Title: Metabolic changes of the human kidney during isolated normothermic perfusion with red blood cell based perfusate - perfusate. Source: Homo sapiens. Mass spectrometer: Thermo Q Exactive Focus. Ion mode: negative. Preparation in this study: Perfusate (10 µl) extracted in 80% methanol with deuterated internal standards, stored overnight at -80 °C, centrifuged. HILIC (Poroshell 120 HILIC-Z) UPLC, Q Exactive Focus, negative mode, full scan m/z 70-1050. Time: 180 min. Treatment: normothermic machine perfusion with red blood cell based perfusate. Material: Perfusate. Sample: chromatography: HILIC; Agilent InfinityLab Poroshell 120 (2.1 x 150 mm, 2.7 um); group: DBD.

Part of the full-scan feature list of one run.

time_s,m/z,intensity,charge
681,156.012,3.3e4,-
681,386.002,3.3e4,-
681,462.983,2.8e4,-
681,119.070,4.7e4,-
682,96.976,1.1e5,-
682,95.980,8.7e4,-
682,349.098,9.2e4,-
682,125.900,3.7e4,-
682,163.024,2.4e5,-
682,861.266,7.3e4,1
682,142.979,5.6e4,-
682,566.157,5.0e4,-
682,539.137,2.9e4,-
683,790.243,9.0e4,1
683,316.116,4.3e4,-
683,96.986,2.9e4,-
683,348.103,1.4e5,-
683,549.166,4.4e4,-
683,525.143,2.9e4,-
684,555.153,8.0e4,-
684,100.985,5.6e4,-
684,159.077,4.0e4,-
684,221.066,4.0e4,-
684,156.005,1.1e5,-
685,191.056,7.6e4,-
685,270.003,4.9e4,-
685,214.048,4.6e4,-
685,465.994,3.1e4,-
685,96.986,2.9e4,-
686,110.985,8.2e4,-
686,202.035,8.2e4,-
686,458.070,3.9e4,-
686,125.900,3.5e4,-
686,331.114,3.3e4,-
686,161.913,2.9e4,-
686,122.032,2.8e4,-
686,403.076,4.1e4,-
686,190.035,3.9e4,-
686,168.050,9.7e4,-
686,142.996,7.2e4,-
